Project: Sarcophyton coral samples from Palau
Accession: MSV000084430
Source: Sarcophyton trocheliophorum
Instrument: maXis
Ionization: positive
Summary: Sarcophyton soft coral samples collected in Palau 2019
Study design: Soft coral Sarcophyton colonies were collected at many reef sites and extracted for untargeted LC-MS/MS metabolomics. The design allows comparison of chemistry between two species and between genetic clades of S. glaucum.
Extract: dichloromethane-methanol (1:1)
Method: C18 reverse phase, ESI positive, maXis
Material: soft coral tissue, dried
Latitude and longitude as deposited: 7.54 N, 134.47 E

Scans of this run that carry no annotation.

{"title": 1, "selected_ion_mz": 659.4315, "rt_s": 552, "mz_array": [262.2389,341.1989,355.1779,356.1808,500.4787,501.4813,518.4894,519.4933,538.5167,656.5472,657.4186,657.4563,657.5522,659.4366], "intensity_array": [0.12,0.17,1.00,0.27,0.43,0.13,0.48,0.23,0.35,0.32,0.19,0.23,0.13,0.50]}

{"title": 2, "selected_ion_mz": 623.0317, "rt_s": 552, "mz_array": [289.9302,331.9429,351.9506,393.9634,413.9688,415.9659,455.9823,457.9749,475.9893,477.9858,540.0039,541.0033,558.0153,623.0311], "intensity_array": [0.06,0.10,0.10,0.24,0.13,0.14,0.18,0.06,0.22,0.32,0.94,0.09,0.32,1.00]}

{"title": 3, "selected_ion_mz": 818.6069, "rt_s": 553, "mz_array": [104.0768,132.0746,146.9566,184.0522,613.5567,635.5358,636.5370,759.5350,760.5357,798.5896,799.5942,815.5862,816.6006,818.6080], "intensity_array": [0.30,0.11,0.16,0.56,0.09,0.16,0.08,0.44,0.25,0.26,0.15,0.26,1.00,0.47]}

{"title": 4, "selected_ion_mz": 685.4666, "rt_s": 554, "mz_array": [213.1091,297.1730,329.1999,369.1953,370.1994,371.2045,387.2081,429.2201,430.2223,625.4443,626.4470,682.6009,683.4479,685.4668], "intensity_array": [0.01,0.01,0.01,0.19,0.04,0.01,0.03,0.09,0.03,0.05,0.03,0.02,0.01,1.00]}

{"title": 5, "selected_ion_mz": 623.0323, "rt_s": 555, "mz_array": [289.9315,331.9440,338.1754,351.9503,393.9633,413.9703,415.9667,455.9821,475.9896,477.9843,540.0050,541.0052,558.0172,623.0312], "intensity_array": [0.06,0.09,0.06,0.06,0.17,0.10,0.13,0.16,0.16,0.31,0.84,0.09,0.26,1.00]}

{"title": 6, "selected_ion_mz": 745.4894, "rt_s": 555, "mz_array": [184.0519,185.0556,497.3067,745.4889], "intensity_array": [1.00,0.05,0.06,0.40]}

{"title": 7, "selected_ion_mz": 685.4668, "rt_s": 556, "mz_array": [187.0904,213.1090,297.1712,329.1987,343.1776,355.1806,369.1952,370.1991,387.2070,429.2193,430.2221,625.4437,626.4453,685.4664], "intensity_array": [0.01,0.01,0.01,0.02,0.01,0.01,0.22,0.04,0.03,0.10,0.03,0.06,0.02,1.00]}

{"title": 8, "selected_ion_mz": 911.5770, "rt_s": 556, "mz_array": [104.0764,132.0758,207.9782,313.2642,655.3307,656.3360,659.3622,660.3658,661.3680,749.5251,911.5759], "intensity_array": [0.01,0.01,0.01,0.01,0.03,0.01,0.06,0.02,0.01,0.01,1.00]}

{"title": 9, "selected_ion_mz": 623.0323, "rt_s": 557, "mz_array": [289.9291,331.9449,351.9499,393.9630,413.9691,415.9647,455.9820,475.9893,477.9845,540.0040,541.0079,558.0143,621.4134,623.0310], "intensity_array": [0.05,0.09,0.08,0.18,0.10,0.11,0.15,0.18,0.29,0.79,0.09,0.25,0.08,1.00]}

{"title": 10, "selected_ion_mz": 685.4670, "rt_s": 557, "mz_array": [329.1975,369.1952,370.1971,387.2065,401.2205,429.2195,430.2238,625.4418,626.4457,667.4567,668.4601,682.5983,683.5987,685.4660], "intensity_array": [0.02,0.17,0.04,0.03,0.02,0.07,0.02,0.06,0.02,0.04,0.02,0.02,0.01,1.00]}

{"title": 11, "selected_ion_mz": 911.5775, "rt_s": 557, "mz_array": [86.0635,104.0767,132.0734,184.0530,207.9793,510.3880,655.3328,659.3614,687.4789,774.5538,908.6923,909.6032,909.7064,911.5751], "intensity_array": [0.03,0.12,0.04,0.05,0.03,0.03,0.03,0.05,0.02,0.04,0.04,0.05,0.03,1.00]}

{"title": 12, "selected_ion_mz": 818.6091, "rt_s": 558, "mz_array": [104.0765,132.0746,146.9573,184.0518,635.5345,636.5453,759.5336,760.5367,761.5422,798.5914,799.5989,815.5925,816.6006,818.6089], "intensity_array": [0.34,0.14,0.19,0.63,0.18,0.12,0.69,0.38,0.12,0.29,0.15,0.24,1.00,0.61]}

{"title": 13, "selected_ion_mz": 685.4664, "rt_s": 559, "mz_array": [175.0906,285.2083,369.1959,370.1983,429.2177,625.4489,667.4554,668.4582,669.4568,682.5984,683.4623,683.4922,683.6005,685.4666], "intensity_array": [0.04,0.03,0.19,0.04,0.12,0.05,0.26,0.11,0.03,0.06,0.04,0.04,0.04,1.00]}

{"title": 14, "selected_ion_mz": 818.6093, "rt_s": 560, "mz_array": [104.0767,132.0749,146.9563,184.0518,613.5542,635.5355,759.5318,760.5355,761.5422,798.5923,799.5964,815.5833,816.6006,818.6084], "intensity_array": [0.26,0.13,0.19,0.67,0.11,0.21,0.73,0.34,0.09,0.31,0.17,0.29,1.00,0.61]}

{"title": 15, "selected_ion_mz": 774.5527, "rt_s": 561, "mz_array": [184.0524,185.0566,346.2602,612.4956,613.5013,771.5031,771.5644,772.5132,772.6217,774.5530], "intensity_array": [0.13,0.01,0.02,0.02,0.01,0.01,0.01,0.01,0.01,1.00]}

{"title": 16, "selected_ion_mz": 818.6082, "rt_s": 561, "mz_array": [104.0764,132.0752,146.9565,184.0522,508.2017,635.5373,759.5320,760.5372,761.5370,798.5952,799.5925,815.5848,816.6019,818.6077], "intensity_array": [0.29,0.09,0.19,0.74,0.08,0.22,0.61,0.37,0.11,0.32,0.14,0.24,1.00,0.59]}

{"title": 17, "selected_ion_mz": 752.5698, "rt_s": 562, "mz_array": [81.0358,109.0711,179.1577,257.2112,274.2385,275.2254,280.2499,281.2540,376.3124,394.3239,536.4790,554.4910,555.4954,572.5023], "intensity_array": [0.19,0.19,0.19,0.79,0.55,0.31,1.00,0.20,0.28,0.20,0.19,0.59,0.31,0.29]}

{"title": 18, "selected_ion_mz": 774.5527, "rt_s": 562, "mz_array": [184.0519,185.0550,346.2628,612.4948,772.6227,774.5525], "intensity_array": [0.47,0.03,0.02,0.02,0.03,1.00]}

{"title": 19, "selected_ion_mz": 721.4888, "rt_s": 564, "mz_array": [104.0759,132.0743,184.0519,185.0506,186.0585,285.2328,469.2730,470.2719,493.2712,494.2795,718.5018,718.5690,719.4983,721.4880], "intensity_array": [0.05,0.02,0.27,0.02,0.02,0.03,0.19,0.04,0.07,0.02,0.02,0.03,0.03,1.00]}

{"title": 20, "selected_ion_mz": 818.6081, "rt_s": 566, "mz_array": [104.0768,146.9559,184.0519,508.2042,635.5363,636.5420,759.5322,760.5337,761.5447,798.5981,799.6003,815.5704,816.5994,818.6103], "intensity_array": [0.09,0.14,1.00,0.08,0.14,0.07,0.48,0.22,0.08,0.18,0.10,0.22,0.57,0.45]}

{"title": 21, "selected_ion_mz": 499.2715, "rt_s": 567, "mz_array": [81.0349,105.0392,184.0511,252.8603,485.3252,497.2550,497.3926,499.2693], "intensity_array": [0.05,0.04,0.05,0.04,0.05,0.04,1.00,0.88]}

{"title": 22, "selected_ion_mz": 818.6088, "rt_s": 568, "mz_array": [86.0633,104.0760,146.9567,184.0523,185.0549,635.5377,759.5330,760.5381,761.5409,798.5963,799.6028,815.5709,816.5984,818.6074], "intensity_array": [0.08,0.09,0.16,1.00,0.08,0.15,0.47,0.24,0.07,0.16,0.10,0.28,0.61,0.43]}

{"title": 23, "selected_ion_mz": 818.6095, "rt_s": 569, "mz_array": [104.0765,146.9561,184.0523,635.5387,636.5390,747.5066,759.5323,760.5361,761.5421,798.5954,799.6003,815.5691,816.6062,818.6078], "intensity_array": [0.10,0.12,1.00,0.14,0.06,0.08,0.49,0.26,0.08,0.17,0.10,0.07,0.51,0.45]}

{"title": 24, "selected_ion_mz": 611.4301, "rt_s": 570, "mz_array": [297.1937,338.1747,355.1783,356.1823,609.4278,611.4332], "intensity_array": [0.06,0.08,1.00,0.23,0.10,0.22]}

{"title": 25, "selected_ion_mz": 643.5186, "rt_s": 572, "mz_array": [262.2383,263.2406,264.2532,280.2498,281.2527,339.1818,355.1803,500.4798,501.4826,502.4915,518.4901,519.4935,520.5031,641.4473], "intensity_array": [0.76,0.16,0.10,0.30,0.06,0.06,0.13,0.99,0.40,0.16,1.00,0.36,0.19,0.15]}

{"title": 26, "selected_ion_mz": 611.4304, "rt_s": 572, "mz_array": [84.9944,195.1536,297.1938,338.1741,339.1793,340.1844,341.1980,355.1794,356.1825,608.4240,608.6699,609.4242,609.5004,611.4346], "intensity_array": [0.11,0.08,0.20,0.48,0.18,0.08,0.13,1.00,0.26,0.09,0.09,0.45,0.20,0.83]}

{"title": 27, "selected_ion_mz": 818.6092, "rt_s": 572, "mz_array": [104.0761,146.9556,184.0522,613.5527,635.5370,747.5049,759.5328,760.5369,761.5363,798.5922,799.5953,815.5684,816.6019,818.6100], "intensity_array": [0.10,0.17,1.00,0.11,0.23,0.13,0.62,0.30,0.09,0.23,0.09,0.12,0.71,0.54]}

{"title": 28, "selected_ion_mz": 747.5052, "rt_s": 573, "mz_array": [184.0520,185.0550,491.2581,497.3052,498.3098,744.5910,747.5045], "intensity_array": [0.66,0.04,0.07,0.16,0.04,0.03,1.00]}

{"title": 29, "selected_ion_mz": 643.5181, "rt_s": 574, "mz_array": [262.2378,263.2404,264.2540,280.2500,341.1983,343.2147,355.1772,500.4798,501.4828,502.4932,518.4901,519.4934,520.5021,641.4489], "intensity_array": [0.68,0.15,0.13,0.26,0.07,0.07,0.25,0.90,0.35,0.17,1.00,0.35,0.20,0.19]}

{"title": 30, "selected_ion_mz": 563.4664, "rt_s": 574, "mz_array": [95.0544,109.0716,121.0721,135.0897,149.1080,215.1599,233.1731,257.2304,282.2656,307.2144,310.2995,313.2620,314.2657,561.4406], "intensity_array": [0.05,0.06,0.07,0.14,0.09,0.15,0.18,0.06,0.10,0.17,0.07,1.00,0.19,0.06]}

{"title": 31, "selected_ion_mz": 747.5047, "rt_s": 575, "mz_array": [184.0519,185.0556,491.2572,497.3047,744.5909,747.5054], "intensity_array": [1.00,0.08,0.06,0.10,0.06,0.63]}

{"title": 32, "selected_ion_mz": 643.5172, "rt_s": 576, "mz_array": [262.2378,263.2414,264.2536,280.2511,281.2539,339.1834,355.1787,500.4790,501.4823,502.4955,518.4907,519.4941,520.5035,641.4227], "intensity_array": [0.62,0.12,0.13,0.28,0.08,0.12,0.12,0.94,0.37,0.22,1.00,0.37,0.23,0.24]}

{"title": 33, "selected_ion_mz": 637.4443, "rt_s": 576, "mz_array": [339.1837,355.1784,356.1821,357.1891,637.4442], "intensity_array": [0.06,1.00,0.19,0.04,0.12]}

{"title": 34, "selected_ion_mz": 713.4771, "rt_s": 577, "mz_array": [184.0527,355.1785,356.1821,357.1860,713.4784], "intensity_array": [0.26,1.00,0.22,0.04,0.08]}

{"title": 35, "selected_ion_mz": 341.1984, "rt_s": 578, "mz_array": [121.0394,131.0577,143.0607,145.0768,147.0929,151.0856,159.0560,169.0774,185.8643,227.1239,282.3013,284.1923,339.1809,341.1977], "intensity_array": [0.07,0.09,0.07,0.06,0.08,0.06,0.07,0.07,0.05,0.05,0.11,0.06,0.13,1.00]}

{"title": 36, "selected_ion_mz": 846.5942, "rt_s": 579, "mz_array": [104.0765,132.0742,184.0517,355.1779,631.5248,658.5872,663.5558,665.5817,667.6053,789.5648,843.5500,844.6010,844.6712,846.5919], "intensity_array": [0.15,0.09,0.59,0.03,0.03,0.05,0.03,0.06,0.05,0.03,0.05,0.07,0.03,1.00]}

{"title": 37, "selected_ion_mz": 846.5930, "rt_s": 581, "mz_array": [104.0769,132.0741,146.9542,184.0519,185.0549,313.2618,631.5262,658.5864,665.5890,667.6035,843.6064,843.6738,844.6068,846.5947], "intensity_array": [0.18,0.09,0.03,0.55,0.03,0.03,0.03,0.03,0.05,0.06,0.05,0.03,0.04,1.00]}

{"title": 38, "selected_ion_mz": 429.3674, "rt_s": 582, "mz_array": [137.0697,149.0722,163.0886,165.0679,166.0714,175.0880,177.0699,191.0856,201.1082,205.1018,219.1198,233.1371,429.3663], "intensity_array": [0.05,0.12,0.14,1.00,0.12,0.05,0.19,0.14,0.05,0.17,0.10,0.04,0.13]}

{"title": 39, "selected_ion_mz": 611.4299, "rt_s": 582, "mz_array": [84.9946,188.0226,297.1913,310.2142,325.2055,338.1757,339.1785,353.2567,355.1784,356.1822,608.4951,609.4243,609.5048,611.4354], "intensity_array": [0.15,0.09,0.13,0.12,0.08,0.17,0.09,0.11,1.00,0.19,0.18,0.50,0.36,0.83]}

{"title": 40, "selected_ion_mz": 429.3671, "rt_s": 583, "mz_array": [121.0721,149.0721,159.0925,163.0878,165.0677,166.0697,177.0680,184.0521,191.0855,205.1043,219.1193,233.1385,367.1852,429.3672], "intensity_array": [0.08,0.08,0.06,0.20,1.00,0.08,0.18,0.07,0.16,0.22,0.08,0.07,0.05,0.16]}

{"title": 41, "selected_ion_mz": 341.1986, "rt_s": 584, "mz_array": [135.0500,142.0528,161.0744,175.1291,285.2086,298.2621,339.1339,339.1845,341.1988], "intensity_array": [0.06,0.06,0.07,0.07,0.05,0.06,0.05,0.22,1.00]}

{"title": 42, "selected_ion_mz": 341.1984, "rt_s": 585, "mz_array": [93.0394,119.0572,121.0377,159.0915,163.0925,259.1577,285.2088,339.1292,339.1817,341.1981], "intensity_array": [0.06,0.13,0.07,0.07,0.07,0.05,0.06,0.06,0.24,1.00]}

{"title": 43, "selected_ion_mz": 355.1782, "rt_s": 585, "mz_array": [93.0369,123.0553,142.0534,163.0477,217.1023,230.1232,295.1310,297.1346,339.1876,353.3485,355.1776], "intensity_array": [0.08,0.06,0.06,0.05,0.05,0.06,0.06,0.04,0.06,0.05,1.00]}

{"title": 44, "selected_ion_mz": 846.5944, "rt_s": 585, "mz_array": [104.0760,132.0750,184.0519,185.0579,658.5786,665.5886,667.6110,786.5424,788.5621,800.5573,843.5817,844.6313,844.6750,846.5942], "intensity_array": [0.19,0.05,0.31,0.03,0.02,0.04,0.05,0.03,0.02,0.02,0.05,0.03,0.03,1.00]}

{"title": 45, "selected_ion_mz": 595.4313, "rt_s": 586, "mz_array": [237.0943,325.2009,337.1667,338.1655,339.1814,340.1883,341.1969,343.2139,479.3335,497.3965,592.5004,592.6786,593.4135,595.4324], "intensity_array": [0.19,0.16,0.32,0.10,0.50,0.12,0.32,0.28,0.06,0.10,0.07,0.06,1.00,0.81]}

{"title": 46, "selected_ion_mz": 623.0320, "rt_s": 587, "mz_array": [84.9953,331.9448,351.9511,393.9628,413.9718,415.9677,455.9839,457.9790,475.9902,477.9856,540.0041,541.0067,558.0150,623.0327], "intensity_array": [0.06,0.11,0.07,0.17,0.13,0.11,0.16,0.06,0.23,0.32,0.87,0.10,0.27,1.00]}

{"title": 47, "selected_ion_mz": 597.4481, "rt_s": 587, "mz_array": [241.1416,323.1857,325.2023,326.2049,339.1826,340.1820,341.1978,343.2141,344.2162,497.3931,594.4242,594.5438,595.4305,597.4474], "intensity_array": [0.07,0.12,0.54,0.09,0.54,0.13,0.40,0.19,0.07,0.12,0.14,0.10,1.00,0.96]}

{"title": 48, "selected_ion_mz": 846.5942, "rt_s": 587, "mz_array": [104.0761,132.0757,178.0865,184.0522,339.1852,355.1787,658.5806,665.5827,667.6086,785.5485,843.5643,843.6329,844.5916,846.5939], "intensity_array": [0.22,0.10,0.02,0.25,0.03,0.03,0.04,0.03,0.03,0.03,0.04,0.03,0.06,1.00]}

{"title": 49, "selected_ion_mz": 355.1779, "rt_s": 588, "mz_array": [97.0350,117.0389,133.0370,151.0473,181.0580,209.0588,249.1274,293.1181,296.1312,297.1281,311.1548,339.1871,353.1690,355.1770], "intensity_array": [0.05,0.05,0.04,0.04,0.06,0.05,0.04,0.04,0.04,0.05,0.06,0.06,0.06,1.00]}

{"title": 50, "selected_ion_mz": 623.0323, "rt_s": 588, "mz_array": [331.9439,339.1826,351.9510,393.9622,413.9721,415.9655,455.9821,457.9796,475.9884,477.9855,540.0044,541.0067,558.0165,623.0316], "intensity_array": [0.12,0.07,0.08,0.19,0.12,0.11,0.19,0.07,0.18,0.36,0.87,0.09,0.27,1.00]}

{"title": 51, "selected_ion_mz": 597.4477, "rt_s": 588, "mz_array": [313.2627,325.2022,339.1842,339.2825,341.1988,342.2019,343.2131,344.2156,345.2276,577.5119,594.4200,594.5434,595.4318,597.4475], "intensity_array": [0.19,0.08,0.15,0.09,0.32,0.05,0.16,0.04,0.05,0.07,0.20,0.08,0.63,1.00]}

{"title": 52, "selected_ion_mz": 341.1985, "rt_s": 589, "mz_array": [107.0557,109.0401,109.0708,211.1256,223.0767,297.3204,335.7371,339.1407,339.1803,341.1973], "intensity_array": [0.06,0.05,0.05,0.04,0.03,0.04,0.04,0.07,0.23,1.00]}

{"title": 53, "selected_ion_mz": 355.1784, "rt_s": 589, "mz_array": [223.0766,295.1061,353.1492,355.1778], "intensity_array": [0.05,0.04,0.06,1.00]}

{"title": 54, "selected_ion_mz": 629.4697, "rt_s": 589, "mz_array": [84.9963,325.2031,327.2207,339.1827,341.1980,343.2128,357.1950,371.2116,373.2268,626.4320,626.5449,627.4463,627.5493,629.4630], "intensity_array": [0.08,0.08,0.13,0.07,0.16,0.08,0.09,0.11,0.08,0.10,1.00,0.51,0.58,0.33]}

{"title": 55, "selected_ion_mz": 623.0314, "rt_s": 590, "mz_array": [84.9951,331.9431,339.1828,351.9509,393.9624,413.9705,415.9644,455.9814,475.9912,477.9846,540.0041,541.0081,558.0148,623.0318], "intensity_array": [0.07,0.13,0.16,0.07,0.22,0.14,0.13,0.19,0.19,0.34,0.91,0.10,0.25,1.00]}

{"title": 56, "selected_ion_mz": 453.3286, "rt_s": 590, "mz_array": [187.0154,188.0188,205.0280,453.3276], "intensity_array": [1.00,0.10,0.05,0.14]}

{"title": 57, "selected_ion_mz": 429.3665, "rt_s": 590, "mz_array": [137.0700,149.0720,163.0885,165.0678,166.0705,167.0465,175.0890,177.0692,191.0858,205.1034,219.1201,233.1345,275.1845,429.3653], "intensity_array": [0.06,0.10,0.17,1.00,0.11,0.11,0.07,0.19,0.17,0.16,0.08,0.05,0.05,0.12]}

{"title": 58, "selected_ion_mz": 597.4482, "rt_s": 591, "mz_array": [297.1715,313.2591,339.1816,339.2771,341.1991,342.2043,343.2142,553.4210,581.4465,594.4180,594.5551,595.4305,595.5453,597.4485], "intensity_array": [0.03,0.05,0.07,0.02,0.18,0.05,0.06,0.03,0.03,0.15,0.03,0.27,0.03,1.00]}

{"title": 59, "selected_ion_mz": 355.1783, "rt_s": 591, "mz_array": [93.0382,109.0705,159.0959,184.8721,230.1243,273.1285,353.1598,355.1783], "intensity_array": [0.05,0.07,0.05,0.05,0.05,0.05,0.07,1.00]}

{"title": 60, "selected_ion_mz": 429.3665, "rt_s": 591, "mz_array": [137.0696,149.0710,163.0882,165.0677,166.0717,167.0461,175.0899,177.0689,187.0917,191.0855,205.1028,219.1190,233.1373,429.3664], "intensity_array": [0.05,0.11,0.19,1.00,0.12,0.04,0.07,0.17,0.05,0.18,0.19,0.06,0.05,0.12]}

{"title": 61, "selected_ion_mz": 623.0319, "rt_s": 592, "mz_array": [289.9283,331.9416,351.9510,355.1807,393.9611,413.9697,415.9675,455.9843,475.9893,477.9858,540.0041,541.0054,558.0140,623.0320], "intensity_array": [0.07,0.11,0.07,0.05,0.20,0.12,0.12,0.16,0.22,0.34,0.85,0.11,0.26,1.00]}

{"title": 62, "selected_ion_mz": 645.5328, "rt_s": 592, "mz_array": [262.2380,264.2533,265.2565,280.2504,500.4800,501.4826,502.4953,503.4997,518.4904,519.4938,520.5049,521.5109,643.4414,643.4851], "intensity_array": [0.50,0.74,0.15,0.42,0.76,0.28,0.90,0.39,0.73,0.32,1.00,0.34,0.17,0.19]}

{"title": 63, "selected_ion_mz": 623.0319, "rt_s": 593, "mz_array": [84.9939,331.9445,351.9504,393.9636,413.9696,415.9673,455.9822,457.9786,475.9892,477.9849,540.0027,541.0099,558.0159,623.0321], "intensity_array": [0.06,0.10,0.08,0.20,0.14,0.10,0.15,0.06,0.19,0.34,0.86,0.10,0.30,1.00]}

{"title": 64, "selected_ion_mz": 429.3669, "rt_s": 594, "mz_array": [149.0715,159.0912,163.0895,165.0681,166.0714,175.0908,177.0688,191.0859,201.1075,205.1032,219.1198,233.1340,427.2983,429.3658], "intensity_array": [0.11,0.10,0.16,1.00,0.18,0.08,0.27,0.18,0.08,0.25,0.12,0.08,0.18,0.18]}

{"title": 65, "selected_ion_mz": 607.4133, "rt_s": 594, "mz_array": [159.0947,161.1086,227.1629,267.1969,309.2067,310.2113,321.1725,322.1776,337.1667,338.1728,339.1811,604.4622,605.4553,607.4175], "intensity_array": [0.08,0.04,0.07,0.06,1.00,0.20,0.13,0.06,0.61,0.38,0.18,0.09,0.33,0.25]}

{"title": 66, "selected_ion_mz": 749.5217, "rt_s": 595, "mz_array": [104.0765,132.0731,184.0520,185.0545,196.0725,361.2607,490.3503,493.2751,494.2804,497.3039,498.3095,746.5657,747.5635,749.5202], "intensity_array": [0.04,0.02,0.49,0.05,0.03,0.02,0.03,0.07,0.03,0.14,0.05,0.13,0.09,1.00]}

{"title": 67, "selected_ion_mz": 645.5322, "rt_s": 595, "mz_array": [262.2370,264.2535,280.2501,323.1878,339.1838,500.4797,501.4824,502.4942,503.5010,518.4901,519.4931,520.5056,521.5090,643.4645], "intensity_array": [0.51,0.89,0.56,0.18,0.75,0.77,0.25,0.96,0.42,0.85,0.31,1.00,0.37,0.26]}

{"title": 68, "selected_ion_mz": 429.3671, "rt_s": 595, "mz_array": [145.0769,149.0725,163.0871,165.0679,166.0702,177.0673,189.1082,191.0849,205.1015,219.1194,233.1339,367.1827,427.2939,429.3664], "intensity_array": [0.06,0.09,0.18,1.00,0.08,0.20,0.08,0.21,0.17,0.22,0.10,0.12,0.18,0.09]}

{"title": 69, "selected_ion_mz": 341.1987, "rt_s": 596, "mz_array": [93.0368,119.0550,147.0900,149.0724,155.0605,173.1085,339.1829,341.1980], "intensity_array": [0.04,0.05,0.07,0.06,0.05,0.04,0.21,1.00]}

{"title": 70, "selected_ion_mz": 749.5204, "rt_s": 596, "mz_array": [104.0771,184.0515,185.0556,196.0779,239.2229,313.2632,493.2726,494.2757,497.3055,498.3091,499.3123,746.5621,747.5655,749.5207], "intensity_array": [0.02,0.23,0.02,0.01,0.01,0.02,0.07,0.02,0.14,0.05,0.01,0.08,0.04,1.00]}

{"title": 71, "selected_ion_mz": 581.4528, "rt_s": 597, "mz_array": [323.1869,325.2030,326.2063,327.2179,578.4247,579.4356,581.4534], "intensity_array": [0.06,1.00,0.27,0.10,0.10,0.23,0.59]}

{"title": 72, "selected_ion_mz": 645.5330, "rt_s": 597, "mz_array": [262.2381,264.2535,280.2500,339.1833,340.1864,500.4811,501.4831,502.4954,503.5007,518.4894,520.5056,521.5080,643.4386,643.4876], "intensity_array": [0.14,0.23,0.12,1.00,0.17,0.18,0.08,0.27,0.12,0.17,0.31,0.11,0.14,0.09]}

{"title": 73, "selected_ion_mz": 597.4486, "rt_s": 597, "mz_array": [297.1726,325.2042,339.1824,340.1869,341.1994,342.2025,343.2133,535.4512,594.5397,595.4336,595.5506,597.4470], "intensity_array": [0.04,0.03,0.29,0.09,0.23,0.03,0.16,0.04,0.06,0.71,0.04,1.00]}

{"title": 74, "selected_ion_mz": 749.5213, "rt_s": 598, "mz_array": [104.0757,184.0522,185.0555,239.2206,313.2646,493.2741,494.2771,497.3049,498.3083,499.3105,746.5623,747.5676,749.5209], "intensity_array": [0.01,0.08,0.01,0.01,0.02,0.08,0.02,0.16,0.05,0.01,0.03,0.02,1.00]}

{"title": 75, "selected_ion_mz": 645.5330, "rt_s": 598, "mz_array": [262.2387,264.2538,265.2569,280.2491,339.1820,500.4782,501.4814,502.4927,503.4997,518.4899,519.4921,520.5056,521.5101,643.4494], "intensity_array": [0.38,0.76,0.14,0.42,0.42,0.67,0.27,0.81,0.41,0.67,0.24,1.00,0.51,0.34]}

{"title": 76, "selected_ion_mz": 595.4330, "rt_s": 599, "mz_array": [107.0543,133.0739,159.0931,283.1544,325.2015,339.1824,340.1878,341.1989,343.2165,553.4202,578.4243,592.6768,593.4163,595.4325], "intensity_array": [0.02,0.01,0.01,0.01,0.01,0.24,0.05,0.06,0.03,0.03,0.02,0.01,0.04,1.00]}

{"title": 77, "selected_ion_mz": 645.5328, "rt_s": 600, "mz_array": [262.2386,264.2549,265.2556,280.2504,339.1816,500.4801,501.4817,502.4956,503.4991,518.4926,519.4932,520.5059,521.5105,643.4712], "intensity_array": [0.33,0.72,0.18,0.43,0.19,0.60,0.22,0.92,0.42,0.52,0.17,1.00,0.42,0.36]}

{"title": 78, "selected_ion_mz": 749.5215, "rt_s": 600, "mz_array": [104.0761,132.0734,184.0524,185.0555,361.2638,383.3588,474.1839,497.3066,581.4522,612.4868,746.4846,746.5598,747.5629,749.5216], "intensity_array": [0.08,0.04,1.00,0.11,0.07,0.08,0.04,0.10,0.04,0.06,0.04,0.35,0.22,0.62]}

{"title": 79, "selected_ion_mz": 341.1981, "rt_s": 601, "mz_array": [133.0761,183.0404,197.0575,209.0576,294.1216,339.1341,339.1806,341.1985], "intensity_array": [0.04,0.05,0.05,0.08,0.04,0.04,0.16,1.00]}

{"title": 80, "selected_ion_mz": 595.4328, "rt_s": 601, "mz_array": [161.0726,173.0723,283.1557,321.1708,335.2445,337.1684,339.1826,340.1855,341.1971,343.2191,577.4238,578.4270,593.4335,595.4323], "intensity_array": [0.01,0.01,0.01,0.01,0.01,0.01,0.07,0.02,0.01,0.01,0.02,0.01,0.01,1.00]}

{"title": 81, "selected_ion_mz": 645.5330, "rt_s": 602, "mz_array": [262.2371,264.2544,280.2492,325.2026,500.4794,501.4891,502.4948,503.4971,518.4888,519.4963,520.5049,521.5086,642.4685,643.4662], "intensity_array": [0.39,0.65,0.38,0.16,0.72,0.22,1.00,0.29,0.52,0.19,0.99,0.31,0.20,0.44]}

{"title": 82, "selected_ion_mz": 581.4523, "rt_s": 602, "mz_array": [135.0921,297.2083,323.1882,324.1892,325.2029,326.2034,327.2192,328.2237,578.4268,578.5782,579.3549,579.4372,579.5876,581.4529], "intensity_array": [0.03,0.03,0.22,0.05,0.33,0.05,0.26,0.04,0.04,0.04,0.04,0.25,0.03,1.00]}

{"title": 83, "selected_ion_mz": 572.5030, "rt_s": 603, "mz_array": [95.0536,105.0414,109.0726,121.0725,145.0769,159.0944,173.1087,215.0858,257.2096,274.2362,275.2404,280.2488,315.1827,554.4828], "intensity_array": [0.28,0.31,0.38,0.28,0.39,0.31,0.27,0.70,0.81,0.43,0.37,1.00,0.29,0.44]}

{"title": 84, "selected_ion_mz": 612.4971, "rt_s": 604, "mz_array": [99.0134,109.0727,163.0519,327.2166,338.1760,339.1828,343.2119,357.2354,359.2180,593.4474,609.4282,609.6706,610.4381,612.4958], "intensity_array": [0.03,0.02,0.02,0.03,0.03,0.02,0.02,0.02,0.03,0.02,0.17,0.04,0.08,1.00]}

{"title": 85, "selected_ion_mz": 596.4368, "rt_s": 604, "mz_array": [159.0943,161.0695,283.1526,325.2034,327.1883,337.1643,339.1823,341.1970,343.2112,593.4208,593.6904,594.4264,594.5453,596.4357], "intensity_array": [0.05,0.05,0.05,0.07,0.05,0.10,0.22,0.12,0.11,0.18,0.04,0.10,0.11,1.00]}

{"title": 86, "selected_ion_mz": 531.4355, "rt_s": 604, "mz_array": [90.9451,119.0574,121.0728,137.0675,158.9419,194.0672,251.0708,273.1838,407.3058,513.3717,528.4052,529.3396,529.4210,531.4351], "intensity_array": [0.01,0.01,0.01,0.01,0.01,0.01,0.01,0.01,0.04,0.01,0.04,0.01,0.11,1.00]}

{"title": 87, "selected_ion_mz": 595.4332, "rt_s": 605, "mz_array": [109.0719,161.0748,310.2972,327.1853,337.1647,339.1831,340.1875,341.2001,592.4131,592.4730,592.6743,593.4235,593.6848,595.4329], "intensity_array": [0.03,0.03,0.03,0.03,0.05,0.11,0.04,0.12,0.03,0.06,0.05,0.20,0.03,1.00]}

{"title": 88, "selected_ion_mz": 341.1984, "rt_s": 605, "mz_array": [122.0764,145.0761,157.0736,184.8660,199.1272,297.3143,339.1787,341.1965], "intensity_array": [0.05,0.07,0.04,0.05,0.05,0.04,0.24,1.00]}

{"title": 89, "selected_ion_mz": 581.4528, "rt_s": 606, "mz_array": [105.0390,107.0554,133.0730,159.0919,173.1101,267.1961,323.1848,325.2023,326.2064,327.2175,579.4367,581.4518], "intensity_array": [0.04,0.10,0.04,0.06,0.07,0.04,0.07,1.00,0.19,0.20,0.15,0.76]}

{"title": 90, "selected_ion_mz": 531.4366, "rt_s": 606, "mz_array": [81.0346,93.0356,104.9372,235.1159,277.1606,283.2526,389.2863,390.2984,407.3048,528.4117,529.2227,529.3589,529.4164,531.4370], "intensity_array": [0.02,0.02,0.02,0.01,0.02,0.02,0.02,0.01,0.03,0.10,0.01,0.02,0.24,1.00]}

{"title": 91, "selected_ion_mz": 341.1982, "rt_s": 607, "mz_array": [123.0133,133.0776,150.0722,173.1075,297.3264,339.1811,341.1977], "intensity_array": [0.07,0.06,0.06,0.10,0.07,0.12,1.00]}
